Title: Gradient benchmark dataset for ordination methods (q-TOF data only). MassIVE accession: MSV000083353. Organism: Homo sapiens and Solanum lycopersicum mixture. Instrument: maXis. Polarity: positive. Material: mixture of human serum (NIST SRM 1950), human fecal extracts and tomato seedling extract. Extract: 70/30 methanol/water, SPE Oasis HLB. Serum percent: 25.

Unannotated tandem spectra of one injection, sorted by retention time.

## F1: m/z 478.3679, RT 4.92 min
ProductMz	Abund
97.0998	5
104.1055	100
119.0843	4
121.1004	5
132.1016	23
133.1011	4
147.1170	6
149.0935	7
160.1204	4
165.0918	28
175.1084	8
179.0688	5
190.9621	4
205.1199	6

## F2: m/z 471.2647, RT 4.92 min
ProductMz	Abund
95.0861	5
98.9817	8
109.1006	5
147.1188	3
150.1332	3
155.0103	17
173.0260	4
177.1700	3
184.0790	3
185.1388	4
189.0871	3
299.2581	100
300.2605	21
453.1931	3

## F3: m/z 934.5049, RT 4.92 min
ProductMz	Abund
129.1019	11
171.1135	14
187.1074	100
209.0931	15
242.1481	10
274.0850	20
371.1383	63
372.1419	11
456.2249	16
484.2228	67
485.2307	17
499.2846	12
597.3044	43
826.4077	12

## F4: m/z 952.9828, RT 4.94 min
ProductMz	Abund
129.1015	11
183.1505	11
211.1441	14
274.0827	11
299.2605	8
334.1420	100
343.1466	8
371.1403	35
456.2274	13
484.2235	21
597.3018	9
894.4916	8
917.4742	7
952.9933	55

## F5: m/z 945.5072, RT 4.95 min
ProductMz	Abund
129.1018	15
171.1092	17
201.1237	68
211.1419	14
274.0830	19
343.1465	16
359.2288	9
371.1370	100
456.2244	24
484.2216	74
485.2271	21
597.3085	38
764.4304	11
826.4270	9

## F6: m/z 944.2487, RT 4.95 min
ProductMz	Abund
183.1483	16
187.1064	24
195.0808	13
201.1229	72
260.1610	12
274.0834	20
324.2264	13
343.1482	20
371.1400	56
456.2244	24
484.2190	100
485.2259	22
597.3029	39
598.3094	15

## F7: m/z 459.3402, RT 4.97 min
ProductMz	Abund
133.1021	14
163.1443	15
173.1328	18
175.1520	22
177.1621	100
187.1457	31
189.1626	27
195.0024	20
199.1497	20
205.1616	19
219.1740	20
299.2588	56
419.2189	71
459.3420	17

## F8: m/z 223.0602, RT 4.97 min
ProductMz	Abund
135.0443	24
190.9984	25
192.0021	36
207.0339	88
209.0111	100
210.0102	29

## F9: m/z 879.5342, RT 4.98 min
ProductMz	Abund
155.0104	2
198.0502	1
216.0630	6
268.2634	6
299.2574	100
300.2616	16
301.2645	2
379.2236	9
380.2261	2
422.2668	22
423.2692	4
440.2769	62
441.2798	13
442.2832	2

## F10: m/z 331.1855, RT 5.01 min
ProductMz	Abund
173.0597	23
183.0784	9
191.1058	33
197.0957	21
205.1225	12
215.1060	100
216.1091	13
217.1215	9
225.1278	30
229.1217	23
243.1366	24
267.1732	35
285.1843	51
286.1891	11

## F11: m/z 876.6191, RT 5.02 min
ProductMz	Abund
155.0699	8
216.0598	9
268.2667	8
299.2562	100
300.2616	16
379.2235	10
403.1964	5
422.2653	30
423.2787	4
440.2806	50
441.2826	22
543.3310	12
547.3491	5
622.0226	6

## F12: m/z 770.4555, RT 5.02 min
ProductMz	Abund
155.0085	6
268.2657	8
285.1853	10
299.2573	100
300.2624	24
331.1940	18
422.2682	13
437.1918	7
439.2465	6
440.2751	19
441.2164	5
441.2789	6
441.3353	7
443.2763	6

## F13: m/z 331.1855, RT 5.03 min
ProductMz	Abund
169.1006	9
173.0594	21
191.1062	28
197.0964	22
203.1066	12
205.1214	12
215.1062	100
216.1087	16
217.1206	12
225.1270	34
229.1219	24
243.1383	24
267.1747	40
285.1849	48

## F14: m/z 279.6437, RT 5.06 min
ProductMz	Abund
86.0978	22
98.9768	10
104.1061	16
110.9756	12
124.9984	31
154.9432	13
172.9507	21
181.0206	16
184.0730	100
190.9627	61
198.9677	11
216.9777	33
228.9807	11
240.0987	17

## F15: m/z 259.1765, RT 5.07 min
ProductMz	Abund
122.0940	15
134.0974	19
187.1219	23
188.1060	30
200.0969	11
213.1044	13
214.1076	16
215.1181	100
216.1221	13
229.1325	31
230.1395	45
231.1424	20
242.1576	12
243.1530	16

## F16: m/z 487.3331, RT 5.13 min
ProductMz	Abund
147.1156	6
149.0926	7
161.1426	5
189.1272	7
191.1832	5
213.1616	5
219.1353	7
233.1501	7
255.2109	10
333.2371	6
337.2691	13
484.3088	8
485.3069	6
487.3404	100

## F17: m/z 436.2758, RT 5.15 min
ProductMz	Abund
95.0856	10
97.0876	4
98.9843	7
109.0999	14
123.1150	6
155.0099	10
254.2808	4
264.2676	100
265.2734	13
274.2275	3
282.2777	31
283.2829	5
390.3149	3
418.2708	4

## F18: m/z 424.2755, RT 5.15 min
ProductMz	Abund
126.0573	8
147.1148	8
155.0099	5
165.0919	6
205.1170	8
252.2316	7
252.2674	100
253.2719	24
270.2794	23
322.3146	7
331.2134	5
339.2160	5
350.2411	6
355.2969	5

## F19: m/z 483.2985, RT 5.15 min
ProductMz	Abund
98.1045	6
104.1104	7
124.9949	7
151.0731	13
165.0901	32
184.0741	41
191.1062	8
206.1181	7
333.2417	30
334.2423	8
337.2687	6
339.2813	12
481.3578	6
483.3053	100

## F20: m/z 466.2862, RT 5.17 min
ProductMz	Abund
97.0982	5
121.1009	5
135.1163	12
149.0963	5
149.1312	5
151.0733	45
152.0807	5
161.1346	6
177.0905	6
191.1050	13
205.1230	6
294.2784	7
325.2720	100
326.2740	31

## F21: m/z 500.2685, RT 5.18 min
ProductMz	Abund
176.9928	16
185.1348	13
195.0032	21
330.2746	21
337.2718	39
338.2801	13
361.2686	15
377.2722	14
439.2253	20
457.2323	100
458.2307	22
473.1986	13
485.3528	12
497.3585	11

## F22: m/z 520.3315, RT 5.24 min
ProductMz	Abund
86.0947	2
104.1055	16
124.9985	5
184.0727	100
185.0760	5
258.1098	2
337.2738	2
502.3293	3

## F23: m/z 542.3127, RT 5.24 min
ProductMz	Abund
104.1057	41
105.1086	3
146.9812	23
184.0727	39
337.2080	2
337.2741	16
338.2766	4
439.2212	4
473.1968	3
483.2476	100
484.2520	26
485.2522	4
502.3305	3
542.3184	9

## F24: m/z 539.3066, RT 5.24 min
ProductMz	Abund
86.0960	3
104.1053	42
146.9806	15
184.0705	11
216.9784	3
240.0980	4
337.2041	6
337.2729	21
439.2226	5
473.1965	11
483.2481	100
484.2499	4
502.3292	11
503.3291	3

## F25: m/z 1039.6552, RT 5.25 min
ProductMz	Abund
104.1058	11
184.0730	26
185.0752	1
483.2516	2
502.3297	6
503.3345	1
520.3394	100
521.3426	26
522.3453	4
534.3573	1
542.3209	4
543.3234	1
623.4344	1

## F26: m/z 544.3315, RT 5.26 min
ProductMz	Abund
86.0945	2
104.1056	18
105.1094	1
124.9987	5
146.9803	4
184.0727	100
185.0759	6
258.1114	2
337.2736	3
483.2481	14
484.2523	5
526.3293	3
542.3182	1

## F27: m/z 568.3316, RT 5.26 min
ProductMz	Abund
86.0950	2
104.1055	17
105.1073	2
124.9978	4
146.9808	4
184.0728	100
185.0774	5
258.1097	2
507.2482	17
508.2506	6
550.3306	3

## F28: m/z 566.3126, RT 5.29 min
ProductMz	Abund
86.0911	2
104.1064	24
124.9988	4
146.9798	13
184.0726	100
185.0758	3
258.1149	2
343.1936	2
361.2708	2
507.1699	2
507.2478	41
508.2516	13
509.2563	3
550.3375	3

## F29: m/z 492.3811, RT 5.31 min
ProductMz	Abund
86.0981	3
104.1053	100
105.0341	3
105.1083	8
132.0991	21
137.0966	4
165.0886	11
179.1463	3
184.0706	9
188.0673	3
190.9637	3
226.9388	4
246.9880	3
437.1944	3

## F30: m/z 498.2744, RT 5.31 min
ProductMz	Abund
98.9842	17
109.0998	9
123.1176	11
155.0100	22
165.0892	13
173.0154	12
184.0729	25
198.9759	6
280.2686	7
313.2732	100
314.2780	23
325.2753	23
326.2702	16
337.2696	14
